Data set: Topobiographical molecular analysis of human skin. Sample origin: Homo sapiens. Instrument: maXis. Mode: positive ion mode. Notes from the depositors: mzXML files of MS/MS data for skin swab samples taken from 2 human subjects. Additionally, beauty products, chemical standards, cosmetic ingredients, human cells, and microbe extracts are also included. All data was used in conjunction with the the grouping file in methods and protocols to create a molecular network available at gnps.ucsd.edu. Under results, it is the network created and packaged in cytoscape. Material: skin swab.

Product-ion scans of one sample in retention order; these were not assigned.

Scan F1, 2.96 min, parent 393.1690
[120.0743 : 479, 123.0444 : 458, 139.0388 : 520, 150.0294 : 520, 155.1052 : 874, 159.1148 : 479, 160.0566 : 479, 177.0890 : 541, 179.1071 : 645, 185.1138 : 541, 233.0782 : 708, 244.0919 : 541, 248.2093 : 520, 251.0411 : 749, 257.1049 : 479, 286.1457 : 999, 305.6818 : 520, 341.2174 : 479, 359.1599 : 479, 372.2805 : 479, 377.2339 : 770, 390.6822 : 479]

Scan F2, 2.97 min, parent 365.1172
[106.9818 : 121, 120.0590 : 137, 121.0627 : 126, 136.0498 : 121, 139.0787 : 189, 148.0493 : 342, 151.0344 : 210, 163.0765 : 284, 166.0426 : 126, 175.0679 : 131, 185.1100 : 226, 186.1190 : 126, 201.0933 : 126, 218.1274 : 526, 236.1368 : 999, 243.1028 : 147, 267.0889 : 126, 296.0981 : 131, 317.0727 : 126, 335.1846 : 126, 339.7059 : 158, 354.1399 : 147]

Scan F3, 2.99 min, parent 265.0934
[102.0461 : 67, 115.0528 : 181, 117.0687 : 75, 128.0591 : 96, 145.0629 : 249, 147.0427 : 70, 149.0968 : 49, 155.0575 : 86, 156.0543 : 57, 173.0575 : 670, 174.0611 : 97, 190.0606 : 330, 191.0629 : 94, 203.0680 : 213, 204.0722 : 63, 205.0838 : 999, 206.0856 : 143, 209.1155 : 95, 217.0828 : 419, 218.0888 : 67, 235.0946 : 98, 249.1468 : 61]

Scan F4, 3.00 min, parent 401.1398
[156.0544 : 225, 167.0679 : 796, 205.0840 : 500, 208.0501 : 198, 217.0823 : 930, 219.0774 : 238, 247.0920 : 351, 249.0499 : 243, 263.0655 : 201, 272.1484 : 399, 323.1291 : 288, 330.1060 : 497, 331.1165 : 336, 339.1236 : 360, 343.1166 : 209, 351.1195 : 476, 352.1257 : 201, 368.1191 : 217, 369.1317 : 209, 371.1458 : 222, 383.1482 : 999, 384.1485 : 278]

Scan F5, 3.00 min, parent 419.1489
[115.0525 : 168, 117.0679 : 147, 145.0629 : 280, 156.0559 : 179, 167.0683 : 381, 173.0575 : 266, 190.0607 : 231, 203.0665 : 90, 205.0840 : 999, 206.0863 : 134, 208.0493 : 83, 217.0841 : 456, 218.0845 : 78, 235.0937 : 346, 247.0932 : 154, 265.1039 : 280, 330.1079 : 299, 331.1123 : 111, 351.1207 : 125, 383.1460 : 335, 401.1561 : 259, 402.1622 : 94]

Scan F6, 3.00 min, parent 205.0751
[102.0452 : 151, 103.0476 : 68, 104.0614 : 74, 115.0517 : 615, 116.0558 : 109, 117.0670 : 183, 126.0485 : 71, 129.0415 : 74, 130.0395 : 68, 131.0468 : 124, 142.9980 : 80, 143.0446 : 100, 145.0621 : 564, 146.0642 : 157, 155.0598 : 174, 156.0599 : 71, 163.0282 : 68, 173.0574 : 999, 174.0610 : 183, 190.0613 : 449, 203.0586 : 130, 203.1411 : 109]

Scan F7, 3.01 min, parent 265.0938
[102.0441 : 92, 115.0525 : 178, 117.0675 : 103, 128.0597 : 165, 130.0406 : 56, 145.0629 : 157, 147.0413 : 54, 155.0592 : 69, 157.0283 : 64, 160.0483 : 55, 173.0578 : 565, 174.0593 : 90, 190.0601 : 430, 191.0636 : 57, 203.0693 : 160, 204.0714 : 50, 205.0843 : 999, 206.0863 : 201, 209.1154 : 203, 217.0838 : 383, 219.0945 : 45, 235.0938 : 103]

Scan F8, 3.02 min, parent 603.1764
[164.0860 : 119, 181.0483 : 165, 182.0486 : 133, 185.0113 : 124, 197.0846 : 137, 209.0412 : 399, 227.0552 : 417, 235.0938 : 160, 245.0635 : 179, 246.0687 : 119, 258.1101 : 119, 263.0755 : 307, 266.1073 : 156, 278.0316 : 183, 291.1165 : 307, 299.0099 : 128, 338.1029 : 124, 344.1114 : 142, 365.1352 : 229, 415.1603 : 999, 416.1630 : 151, 457.2128 : 124]

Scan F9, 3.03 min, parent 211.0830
[86.0878 : 343, 101.0255 : 417, 107.0436 : 388, 109.0674 : 552, 109.0987 : 343, 119.0463 : 492, 119.0813 : 596, 125.0586 : 358, 133.0968 : 581, 135.0797 : 373, 137.0952 : 641, 143.1503 : 388, 145.1051 : 373, 149.0580 : 835, 150.0993 : 388, 163.0283 : 417, 163.1121 : 358, 167.0687 : 969, 173.1285 : 611, 192.0844 : 388, 209.0775 : 626, 209.1490 : 999]

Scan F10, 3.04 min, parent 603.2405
[191.0363 : 26, 209.0463 : 252, 227.0572 : 356, 228.0583 : 51, 245.0675 : 439, 246.0700 : 40, 247.0681 : 21, 263.0788 : 202, 415.1616 : 999, 416.1653 : 189, 417.1639 : 37, 433.1736 : 36]

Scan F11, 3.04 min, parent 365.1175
[145.0668 : 481, 183.1043 : 462, 185.1114 : 815, 196.1062 : 407, 197.1125 : 426, 206.0888 : 389, 207.1015 : 462, 243.0928 : 778, 267.0629 : 462, 271.0893 : 852, 273.1404 : 444, 286.1052 : 462, 291.2025 : 444, 293.1736 : 389, 309.2054 : 407, 314.0813 : 407, 318.2173 : 389, 319.1471 : 407, 347.1855 : 407, 349.0513 : 426, 363.1722 : 999, 363.2204 : 389]

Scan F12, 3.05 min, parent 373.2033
[95.0837 : 34, 107.0843 : 46, 109.0995 : 166, 119.0838 : 111, 121.0998 : 46, 123.0785 : 33, 135.1146 : 178, 136.1187 : 31, 137.0933 : 56, 145.0455 : 31, 151.1470 : 36, 175.1460 : 163, 176.1493 : 26, 185.1122 : 90, 193.1568 : 418, 194.1607 : 58, 211.1671 : 999, 212.1713 : 128]

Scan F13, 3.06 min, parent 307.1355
[91.0513 : 277, 112.9883 : 233, 114.9474 : 222, 117.0565 : 289, 124.0831 : 311, 135.9963 : 266, 137.0919 : 300, 143.0861 : 233, 167.0407 : 300, 188.1070 : 233, 201.1098 : 233, 212.1638 : 244, 234.1530 : 222, 252.1619 : 422, 264.0854 : 277, 267.0337 : 244, 273.1087 : 289, 280.8733 : 266, 288.1233 : 222, 292.1566 : 289, 300.1179 : 277, 305.1332 : 999]

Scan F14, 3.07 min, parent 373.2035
[95.0840 : 33, 105.0678 : 24, 107.0847 : 36, 109.0996 : 101, 110.1028 : 28, 119.0839 : 89, 121.0975 : 34, 123.0780 : 26, 123.1146 : 35, 133.0991 : 47, 135.1149 : 267, 136.1176 : 33, 137.0939 : 52, 149.0563 : 24, 151.1468 : 25, 175.1466 : 144, 176.1515 : 24, 185.1147 : 21, 193.1563 : 282, 194.1602 : 67, 211.1672 : 999, 212.1702 : 137]

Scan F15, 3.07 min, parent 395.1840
[108.0580 : 842, 131.0799 : 718, 139.0178 : 718, 187.0701 : 655, 187.1340 : 718, 193.1163 : 687, 195.1225 : 811, 200.0600 : 655, 215.0200 : 687, 228.0659 : 874, 242.1204 : 999, 243.0549 : 655, 249.1530 : 811, 256.0986 : 655, 275.0627 : 655, 308.1025 : 842, 317.1011 : 687, 319.0975 : 936, 355.1509 : 718, 375.2568 : 718, 379.1169 : 718, 393.1917 : 905]

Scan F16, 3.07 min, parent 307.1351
[105.0678 : 253, 107.0374 : 264, 109.1001 : 209, 121.0260 : 275, 123.1150 : 264, 142.0818 : 231, 155.0830 : 264, 165.0680 : 264, 189.1638 : 231, 191.0195 : 275, 236.0308 : 253, 245.0434 : 329, 249.1123 : 231, 250.0860 : 242, 251.2002 : 516, 252.1954 : 220, 259.0705 : 296, 266.0762 : 231, 271.0448 : 253, 287.2196 : 220, 291.1889 : 220, 305.1311 : 999]

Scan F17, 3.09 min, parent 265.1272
[108.9589 : 128, 109.0621 : 220, 111.0776 : 179, 115.0049 : 143, 135.0784 : 184, 147.0442 : 128, 167.1049 : 154, 173.0576 : 200, 173.0971 : 133, 189.1284 : 215, 191.1016 : 195, 205.0811 : 164, 207.1377 : 128, 209.1136 : 999, 217.0809 : 138, 225.1090 : 133, 227.0671 : 138, 229.1410 : 599, 231.1351 : 271, 249.1131 : 184, 249.1451 : 650, 263.1226 : 410]

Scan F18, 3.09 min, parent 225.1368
[99.0423 : 65, 105.0703 : 67, 107.0826 : 104, 109.1004 : 99, 113.9647 : 82, 121.1026 : 60, 123.0802 : 62, 127.1066 : 60, 137.0936 : 201, 137.1185 : 60, 149.0941 : 99, 161.1249 : 62, 165.1252 : 62, 167.1404 : 94, 176.0735 : 65, 189.1275 : 142, 207.1361 : 999, 208.1371 : 104, 214.1201 : 65, 221.0557 : 70, 223.0941 : 94, 223.1261 : 70]

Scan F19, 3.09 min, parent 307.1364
[98.9757 : 392, 104.0614 : 375, 105.0657 : 410, 107.0497 : 428, 109.0585 : 375, 145.0811 : 392, 147.0780 : 517, 152.0722 : 428, 171.0993 : 375, 173.0971 : 446, 175.0934 : 375, 183.1124 : 428, 185.0816 : 375, 189.1145 : 392, 201.0059 : 410, 209.1570 : 375, 219.0473 : 392, 234.0556 : 375, 244.1603 : 428, 265.1527 : 517, 280.0941 : 410, 305.1321 : 999]

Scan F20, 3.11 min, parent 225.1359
[107.0827 : 149, 109.0975 : 165, 111.0433 : 103, 125.0974 : 100, 127.0762 : 118, 131.0868 : 111, 131.1414 : 80, 133.0999 : 98, 135.1140 : 134, 137.0942 : 134, 149.0956 : 136, 149.1249 : 144, 153.1267 : 88, 163.1086 : 106, 167.1047 : 113, 181.0842 : 124, 181.1188 : 95, 189.1257 : 88, 207.1360 : 999, 208.1374 : 162, 209.1093 : 113, 209.1490 : 93]

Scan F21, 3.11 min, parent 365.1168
[118.0870 : 535, 127.0752 : 744, 163.0781 : 721, 165.0859 : 697, 167.0484 : 581, 186.0838 : 511, 195.1385 : 535, 202.1068 : 511, 231.0964 : 790, 243.0994 : 511, 249.1825 : 558, 251.1561 : 511, 270.9662 : 558, 271.1627 : 511, 272.1195 : 604, 278.1278 : 604, 281.1333 : 558, 283.0233 : 581, 305.1746 : 511, 318.1286 : 627, 333.1857 : 558, 363.1719 : 999]

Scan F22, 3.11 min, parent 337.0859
[93.0714 : 279, 105.0719 : 236, 133.0700 : 290, 155.1077 : 258, 189.1091 : 226, 191.1020 : 236, 193.0417 : 258, 198.1159 : 226, 213.0219 : 269, 242.1297 : 226, 246.1183 : 269, 252.1938 : 312, 262.0056 : 215, 282.2745 : 247, 290.0806 : 236, 299.0229 : 258, 303.1358 : 236, 317.1330 : 226, 321.3281 : 247, 335.1031 : 236, 335.1420 : 440, 335.1792 : 999]

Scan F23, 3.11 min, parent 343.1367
[105.0319 : 349, 121.0632 : 35, 129.0687 : 38, 141.0528 : 34, 151.0686 : 40, 155.0681 : 38, 163.0735 : 999, 164.0768 : 119, 165.0791 : 53, 177.0880 : 78, 179.1071 : 40, 181.1189 : 37, 185.1303 : 43, 215.0754 : 34, 224.1168 : 40, 227.0432 : 34, 247.1424 : 37, 286.2332 : 35, 287.0545 : 37, 311.1266 : 38, 331.0589 : 41, 341.2598 : 38]

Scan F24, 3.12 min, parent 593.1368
[123.0421 : 143, 139.0372 : 206, 147.0410 : 110, 151.0375 : 217, 181.0487 : 110, 189.0553 : 127, 193.0479 : 102, 211.0676 : 107, 289.0665 : 250, 291.0852 : 193, 292.0901 : 105, 301.0641 : 121, 303.0832 : 460, 304.0861 : 195, 307.1516 : 135, 311.1768 : 129, 337.1012 : 190, 365.1293 : 135, 441.1153 : 999, 442.1221 : 256, 443.1206 : 107, 575.1603 : 129]

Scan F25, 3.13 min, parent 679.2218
[125.0995 : 43, 137.0696 : 37, 149.0593 : 34, 182.0512 : 34, 249.1938 : 38, 305.1398 : 36, 325.0954 : 37, 337.1022 : 482, 338.1055 : 156, 339.1100 : 45, 343.1013 : 59, 349.1981 : 38, 353.1865 : 49, 365.1330 : 999, 365.1852 : 47, 366.1380 : 314, 367.1390 : 52, 386.2340 : 36, 488.1931 : 36, 516.1699 : 34, 521.0779 : 38, 547.1655 : 34]

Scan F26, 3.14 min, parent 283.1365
[103.0740 : 310, 105.0317 : 320, 115.0752 : 240, 123.1171 : 260, 125.0950 : 410, 149.0544 : 250, 152.0623 : 240, 154.0966 : 250, 159.1249 : 270, 167.1049 : 250, 179.1416 : 250, 183.1338 : 290, 203.1084 : 250, 205.1179 : 390, 218.1007 : 270, 223.1261 : 250, 226.1063 : 260, 233.1317 : 250, 251.1265 : 350, 253.0843 : 999, 281.0898 : 260, 281.1709 : 449]

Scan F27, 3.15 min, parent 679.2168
[107.0492 : 75, 153.9855 : 52, 163.0775 : 57, 177.0535 : 69, 257.0825 : 46, 315.1568 : 55, 315.8630 : 52, 335.1793 : 155, 337.1024 : 670, 337.1985 : 80, 338.1066 : 168, 339.1060 : 82, 341.1572 : 61, 351.2103 : 71, 365.1330 : 999, 366.1367 : 321, 367.1463 : 75, 367.2052 : 55, 369.1032 : 52, 488.2939 : 48, 536.3140 : 50, 635.1600 : 48]

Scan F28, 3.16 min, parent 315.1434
[105.0315 : 282, 105.0683 : 56, 107.0474 : 999, 108.0510 : 186, 115.0347 : 56, 121.0675 : 99, 133.0633 : 569, 134.0652 : 90, 149.0580 : 927, 150.0603 : 224, 159.0971 : 58, 168.0545 : 56, 177.0885 : 177, 181.0867 : 60, 183.1017 : 63, 191.1037 : 148, 228.0567 : 72, 239.0580 : 63, 241.1066 : 65, 243.1825 : 58, 295.2092 : 65, 313.1595 : 426]

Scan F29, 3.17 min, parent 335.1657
[95.0477 : 367, 99.0449 : 455, 105.0357 : 352, 106.0327 : 294, 115.0496 : 308, 119.0828 : 308, 137.0532 : 323, 143.0845 : 426, 149.0575 : 999, 161.0970 : 367, 165.0883 : 308, 193.0968 : 397, 195.0967 : 367, 201.0960 : 308, 209.1539 : 308, 221.1117 : 308, 237.0844 : 397, 239.1134 : 338, 245.0121 : 308, 301.2071 : 323, 303.1563 : 323, 317.0654 : 308]

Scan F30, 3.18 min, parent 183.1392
[98.9599 : 42, 98.9816 : 42, 107.0805 : 42, 111.0838 : 42, 117.0436 : 54, 119.0850 : 50, 126.9698 : 44, 136.0704 : 54, 137.0905 : 50, 141.9527 : 44, 142.0509 : 42, 145.0954 : 52, 149.1005 : 42, 154.1212 : 152, 156.1071 : 54, 156.1357 : 999, 157.1397 : 188, 158.1407 : 62, 164.1038 : 50, 167.1383 : 48, 181.0470 : 96, 181.1188 : 44]

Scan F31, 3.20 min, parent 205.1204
[105.0335 : 127, 115.0475 : 73, 118.9397 : 77, 125.0617 : 87, 126.0553 : 73, 133.0998 : 77, 149.0593 : 100, 149.0904 : 53, 156.1369 : 63, 163.0236 : 73, 166.1272 : 77, 178.1187 : 999, 179.1210 : 317, 183.0236 : 73, 183.1527 : 63, 190.0535 : 80, 192.0844 : 67, 195.0440 : 83, 196.1245 : 127, 201.0764 : 80, 203.0664 : 63, 203.1425 : 70]

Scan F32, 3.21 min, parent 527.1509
[110.0348 : 20, 125.0585 : 46, 138.0285 : 24, 139.0365 : 26, 140.0458 : 31, 153.0527 : 119, 154.0585 : 37, 171.0649 : 26, 181.0480 : 999, 182.0505 : 116, 183.0536 : 34, 185.0793 : 214, 199.0581 : 109, 200.0628 : 23, 275.0926 : 27, 325.0903 : 103, 326.0921 : 21, 343.0999 : 245, 344.1031 : 31]

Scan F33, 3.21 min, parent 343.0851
[95.0128 : 35, 99.0410 : 30, 103.0539 : 35, 105.0318 : 470, 127.0371 : 38, 137.0587 : 51, 149.0555 : 96, 155.0701 : 30, 159.1148 : 48, 163.0738 : 999, 164.0786 : 134, 181.0483 : 229, 182.0531 : 50, 199.0567 : 95, 211.0994 : 37, 230.0668 : 32, 238.0527 : 83, 265.0139 : 39, 283.0217 : 88, 285.0279 : 39, 325.0865 : 115, 326.0989 : 48]

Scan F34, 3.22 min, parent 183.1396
[113.9605 : 33, 121.1048 : 32, 123.0466 : 33, 123.0775 : 33, 124.0853 : 30, 125.0906 : 39, 137.0952 : 33, 139.0764 : 39, 141.9610 : 30, 142.9624 : 32, 145.0202 : 41, 145.1027 : 30, 153.0551 : 32, 154.0818 : 49, 156.1361 : 999, 157.1430 : 71, 159.0822 : 44, 165.9888 : 33, 167.1050 : 38, 181.0458 : 58]

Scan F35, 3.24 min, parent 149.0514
[105.0319 : 999, 106.0352 : 174, 107.0395 : 27, 123.0091 : 25, 127.0013 : 24, 128.0498 : 26, 129.0185 : 29, 130.0077 : 33, 132.0085 : 29, 132.9691 : 25, 133.0540 : 25, 145.0692 : 25]

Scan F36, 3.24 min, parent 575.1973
[166.0221 : 30, 191.0662 : 33, 229.0517 : 32, 233.0741 : 132, 239.0828 : 34, 261.1129 : 34, 263.1214 : 47, 265.1527 : 33, 305.1537 : 43, 337.1005 : 68, 338.1066 : 46, 358.0907 : 32, 365.1341 : 999, 366.1375 : 162, 367.1462 : 92, 375.1939 : 54, 377.1335 : 30, 407.4450 : 34, 418.0964 : 37, 448.7542 : 34, 557.2946 : 33, 573.2269 : 51]

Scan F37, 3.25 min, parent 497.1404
[125.0596 : 69, 127.0354 : 36, 151.0376 : 999, 152.0428 : 41, 153.0517 : 44, 169.0472 : 236, 184.0780 : 41, 185.0791 : 301, 186.0797 : 52, 253.0639 : 45, 275.0895 : 63, 293.1108 : 34, 295.0792 : 111, 299.1508 : 35, 305.0826 : 30, 313.0903 : 258, 314.0898 : 93, 315.1544 : 40, 322.1090 : 31, 337.1042 : 203, 474.1808 : 31, 495.2544 : 65]

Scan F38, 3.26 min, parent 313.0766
[105.0300 : 220, 117.9358 : 76, 125.0583 : 70, 143.0836 : 64, 143.1106 : 73, 147.8118 : 79, 149.0579 : 999, 150.0610 : 132, 151.0373 : 108, 169.1026 : 70, 177.0879 : 144, 202.0982 : 67, 213.0218 : 70, 218.1624 : 67, 219.0935 : 70, 224.0870 : 73, 243.1768 : 67, 245.0464 : 111, 277.0777 : 67, 294.1718 : 67, 295.0768 : 97, 311.1443 : 146]

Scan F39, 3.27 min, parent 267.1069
[105.0351 : 210, 119.0828 : 270, 141.1212 : 220, 151.0025 : 250, 151.9814 : 240, 155.0581 : 210, 165.0858 : 210, 167.1434 : 250, 191.1047 : 210, 207.1346 : 320, 208.1001 : 230, 209.1177 : 250, 211.0624 : 220, 227.0349 : 370, 233.1530 : 310, 239.0027 : 250, 245.0450 : 360, 246.0432 : 280, 247.0891 : 280, 247.1284 : 220, 249.1495 : 560, 265.1394 : 999]

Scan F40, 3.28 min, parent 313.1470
[95.9628 : 53, 105.0315 : 263, 106.0359 : 55, 121.0959 : 53, 127.0746 : 53, 129.0708 : 55, 137.0951 : 67, 149.0576 : 999, 155.1063 : 81, 163.0409 : 60, 173.1154 : 58, 177.0893 : 134, 181.1188 : 58, 181.9975 : 53, 193.1162 : 55, 255.1162 : 58, 277.1404 : 55, 279.1365 : 60, 280.8198 : 60, 283.0933 : 76, 285.1196 : 62, 294.1785 : 65]

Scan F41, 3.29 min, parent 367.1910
[185.1120 : 28, 195.0958 : 26, 229.0706 : 28, 251.1229 : 148, 252.1259 : 34, 302.0910 : 20, 309.1620 : 74, 331.1924 : 29, 365.1331 : 999, 365.1861 : 87, 365.2247 : 26]

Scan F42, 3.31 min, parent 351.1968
[113.0580 : 234, 115.0709 : 284, 120.0807 : 296, 123.1149 : 234, 160.1219 : 247, 161.0819 : 284, 186.1351 : 308, 203.1367 : 259, 205.1564 : 247, 213.1581 : 259, 258.1003 : 308, 265.1784 : 370, 272.1127 : 259, 289.1465 : 259, 290.0939 : 296, 293.1631 : 321, 317.2035 : 259, 323.1051 : 271, 345.0325 : 259, 349.1571 : 999, 349.1923 : 370, 349.2480 : 284]

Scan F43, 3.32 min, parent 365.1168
[105.0351 : 400, 108.0889 : 383, 137.0858 : 416, 169.0819 : 383, 185.1121 : 400, 195.0966 : 416, 209.1252 : 466, 210.1500 : 383, 233.0801 : 433, 240.7455 : 400, 243.0954 : 433, 251.1219 : 999, 254.0725 : 433, 263.1652 : 383, 283.0799 : 400, 291.1276 : 416, 291.1634 : 966, 293.1223 : 549, 307.1503 : 533, 309.1648 : 633, 336.6602 : 416, 363.1746 : 699]

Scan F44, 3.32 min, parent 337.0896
[97.0624 : 103, 99.0766 : 107, 129.0641 : 107, 173.9744 : 103, 181.0867 : 107, 194.0872 : 107, 221.0771 : 149, 225.1238 : 103, 235.1060 : 117, 249.1309 : 117, 253.0151 : 112, 255.0813 : 103, 258.0461 : 117, 263.0856 : 145, 267.0400 : 107, 298.3637 : 126, 303.0767 : 103, 321.1568 : 154, 321.1889 : 117, 322.2658 : 103, 327.1381 : 112, 335.1796 : 999]

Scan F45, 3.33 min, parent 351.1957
[111.1173 : 193, 116.0519 : 193, 119.0807 : 201, 155.1819 : 193, 167.0347 : 201, 196.0476 : 266, 217.0801 : 185, 217.1563 : 218, 226.0854 : 193, 235.0947 : 765, 253.0816 : 226, 279.1996 : 209, 281.0497 : 185, 282.0606 : 274, 292.1564 : 185, 295.1341 : 193, 311.0652 : 242, 323.6701 : 201, 327.0482 : 209, 333.2003 : 355, 349.1591 : 532, 349.1962 : 999]

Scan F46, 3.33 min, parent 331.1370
[103.0518 : 107, 105.0336 : 187, 109.0613 : 62, 109.0979 : 58, 149.0578 : 999, 150.0624 : 62, 174.0753 : 58, 189.0879 : 133, 209.1166 : 67, 213.1110 : 110, 214.1083 : 84, 223.0762 : 82, 229.0817 : 73, 245.0805 : 58, 247.0788 : 73, 262.1148 : 60, 277.1812 : 178, 278.1751 : 99, 287.1198 : 80, 295.1921 : 77, 296.0809 : 58, 313.1381 : 73]

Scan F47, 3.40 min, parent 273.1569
[99.0431 : 64, 101.0582 : 295, 105.0359 : 38, 109.0986 : 104, 111.0424 : 863, 112.0458 : 50, 129.0534 : 999, 130.0574 : 86, 137.0938 : 134, 138.1026 : 38, 147.0633 : 102, 149.0592 : 78, 155.1076 : 78, 165.0856 : 109, 183.0996 : 343, 184.1025 : 60, 201.1105 : 993, 202.1133 : 104, 253.1638 : 38, 255.1524 : 47, 257.0697 : 40, 271.0445 : 38]

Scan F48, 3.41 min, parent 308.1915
[101.0575 : 39, 111.0428 : 63, 129.0525 : 92, 183.0992 : 61, 201.1101 : 999, 202.1129 : 81, 229.0882 : 49, 238.0925 : 20, 273.1680 : 335, 274.1225 : 20, 274.1701 : 45, 275.0787 : 33, 291.1770 : 42]

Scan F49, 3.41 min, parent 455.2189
[109.1020 : 26, 174.0717 : 30, 183.0773 : 26, 185.0085 : 40, 201.1106 : 84, 202.0627 : 46, 203.0168 : 33, 229.0874 : 49, 240.0827 : 28, 241.0733 : 32, 257.0682 : 160, 258.0652 : 34, 275.0773 : 203, 276.0779 : 34, 308.1424 : 27, 310.1516 : 999, 311.1526 : 131, 311.6650 : 46, 312.1520 : 49, 385.1143 : 37, 453.2781 : 119, 455.2224 : 50]

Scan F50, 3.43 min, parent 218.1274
[101.0576 : 54, 111.0421 : 180, 129.0525 : 169, 137.0940 : 33, 147.0629 : 22, 155.1051 : 22, 183.0997 : 48, 196.0837 : 21, 201.1101 : 999, 202.1129 : 83, 203.1108 : 21]

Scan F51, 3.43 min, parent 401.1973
[101.0571 : 60, 105.0301 : 48, 109.0615 : 47, 111.0399 : 32, 112.0510 : 45, 129.0531 : 107, 141.0173 : 34, 159.0394 : 32, 163.0679 : 37, 183.0989 : 66, 200.0717 : 28, 201.1099 : 999, 202.1123 : 280, 203.1159 : 41, 205.1307 : 48, 223.0906 : 83, 233.1164 : 28, 249.1099 : 49, 249.1433 : 45, 299.1677 : 29, 374.1583 : 45, 399.2975 : 28]

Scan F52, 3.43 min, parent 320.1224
[124.0498 : 68, 128.8676 : 61, 147.0403 : 95, 185.0092 : 151, 202.0669 : 71, 202.1089 : 66, 203.0203 : 88, 220.0789 : 188, 221.0332 : 181, 221.1147 : 78, 228.0733 : 71, 229.0882 : 999, 232.1309 : 71, 235.0632 : 66, 238.0924 : 225, 242.1206 : 61, 248.1495 : 64, 255.0970 : 66, 257.0676 : 61, 259.1810 : 61, 286.1858 : 64, 297.0497 : 64]

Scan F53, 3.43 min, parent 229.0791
[95.0515 : 193, 109.1026 : 178, 127.0736 : 999, 128.0769 : 257, 149.0563 : 614, 151.1087 : 186, 153.0882 : 535, 160.9859 : 243, 166.9954 : 164, 173.0420 : 186, 173.1318 : 328, 185.0134 : 328, 187.0452 : 178, 199.0627 : 193, 209.0820 : 164, 209.1512 : 999, 210.0461 : 164, 210.1159 : 193, 211.0918 : 200, 219.0824 : 193, 220.0882 : 342, 227.0960 : 178]

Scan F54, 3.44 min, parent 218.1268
[99.0428 : 31, 101.0556 : 66, 102.0591 : 31, 105.0321 : 28, 111.0424 : 147, 121.1046 : 35, 129.0527 : 170, 130.0551 : 70, 146.0620 : 31, 152.0450 : 39, 155.1050 : 52, 156.0647 : 35, 163.0712 : 31, 179.0137 : 30, 181.1160 : 31, 183.1004 : 52, 196.0363 : 30, 201.1101 : 999, 202.1159 : 66, 203.1256 : 56, 207.0801 : 34, 216.1377 : 32]

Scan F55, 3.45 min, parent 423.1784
[98.0166 : 24, 102.0491 : 34, 123.0420 : 27, 125.0904 : 30, 147.1163 : 24, 181.0571 : 24, 211.0933 : 25, 221.0731 : 24, 223.0919 : 999, 224.0960 : 145, 225.1057 : 100, 236.1067 : 24, 265.1490 : 25, 272.1026 : 32, 275.1282 : 29, 277.1458 : 38, 291.1579 : 27, 309.1673 : 32, 321.6841 : 25, 341.1435 : 27, 370.0660 : 29, 421.2060 : 55]

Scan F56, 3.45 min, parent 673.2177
[107.0845 : 92, 113.0621 : 95, 151.0372 : 999, 152.0403 : 119, 163.0744 : 153, 169.0477 : 255, 181.0479 : 537, 182.0575 : 166, 195.0877 : 92, 199.0547 : 224, 225.1070 : 166, 271.0869 : 112, 313.0885 : 608, 314.0921 : 122, 315.0906 : 153, 327.1560 : 153, 331.0149 : 112, 331.1548 : 112, 343.0985 : 235, 453.1655 : 139, 469.1143 : 129, 514.6630 : 136]

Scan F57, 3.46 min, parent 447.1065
[115.0513 : 137, 116.0570 : 104, 117.0684 : 131, 145.0646 : 238, 159.0408 : 178, 173.0556 : 134, 174.0303 : 141, 175.0343 : 94, 189.0502 : 181, 190.0572 : 117, 217.0476 : 667, 218.0545 : 228, 231.0628 : 141, 237.1037 : 124, 249.0739 : 999, 249.1449 : 184, 273.0697 : 131, 293.0646 : 235, 331.1159 : 506, 332.1240 : 275, 384.1031 : 168, 429.1565 : 101]

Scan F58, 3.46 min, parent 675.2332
[125.0556 : 118, 137.0576 : 171, 147.0826 : 100, 151.0366 : 791, 152.0374 : 121, 163.0733 : 184, 167.9282 : 90, 169.0473 : 118, 181.0443 : 87, 188.0713 : 100, 251.0549 : 93, 295.0820 : 87, 295.1284 : 93, 312.1986 : 100, 313.0907 : 971, 327.1562 : 96, 337.1009 : 112, 338.1078 : 109, 365.1338 : 999, 365.1968 : 90, 415.2235 : 118, 557.8337 : 87]

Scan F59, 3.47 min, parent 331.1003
[96.9938 : 56, 105.0311 : 269, 109.0636 : 59, 149.0577 : 999, 149.0858 : 61, 150.0623 : 237, 167.0713 : 68, 189.0924 : 59, 195.0966 : 56, 203.0884 : 54, 215.0809 : 61, 227.0309 : 56, 237.1129 : 54, 265.0099 : 90, 295.2568 : 61, 301.1413 : 56, 311.1877 : 61, 311.2193 : 54, 312.1740 : 61, 313.2006 : 59, 314.1760 : 66, 315.2058 : 59]

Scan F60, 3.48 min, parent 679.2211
[177.0931 : 43, 181.0486 : 132, 187.0721 : 45, 189.0925 : 49, 233.0785 : 43, 240.1351 : 45, 255.0909 : 43, 261.0729 : 47, 274.0971 : 43, 314.0986 : 42, 335.1850 : 63, 337.1026 : 879, 338.1055 : 49, 365.1340 : 999, 365.1934 : 47, 366.1353 : 278, 367.1393 : 57, 369.1909 : 47, 429.1402 : 42, 468.2076 : 42, 491.2681 : 45, 578.2084 : 49]

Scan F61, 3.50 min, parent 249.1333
[116.0691 : 676, 124.0498 : 764, 141.0220 : 647, 141.0727 : 588, 145.0714 : 617, 147.0803 : 705, 148.0560 : 617, 150.0610 : 588, 163.1221 : 705, 167.0663 : 940, 168.0803 : 705, 183.0800 : 647, 191.1403 : 793, 192.0898 : 617, 211.0608 : 999, 215.0927 : 764, 220.0930 : 647, 228.1287 : 617, 229.0691 : 735, 230.1149 : 647, 247.0762 : 999, 247.1766 : 735]

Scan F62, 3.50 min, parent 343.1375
[105.0320 : 409, 106.0353 : 50, 119.0816 : 78, 137.0942 : 57, 140.0439 : 52, 141.0220 : 53, 155.1045 : 172, 163.0733 : 999, 164.0738 : 100, 165.0832 : 44, 166.0809 : 52, 181.0483 : 82, 183.1316 : 96, 184.1333 : 44, 203.1509 : 46, 211.0588 : 75, 253.1227 : 46, 283.1602 : 44, 305.1708 : 55, 307.1956 : 91, 309.1630 : 68, 341.2649 : 48]

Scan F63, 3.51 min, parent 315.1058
[99.0429 : 58, 105.0107 : 50, 105.0314 : 408, 106.0349 : 135, 108.0186 : 52, 149.0584 : 999, 150.0601 : 102, 177.0873 : 145, 186.1406 : 52, 212.1057 : 54, 215.0228 : 48, 220.0989 : 50, 227.1389 : 52, 230.0969 : 52, 235.0358 : 52, 239.0980 : 54, 252.1652 : 56, 275.0625 : 52, 295.0692 : 48, 295.1853 : 75, 300.1866 : 52, 313.1592 : 665]
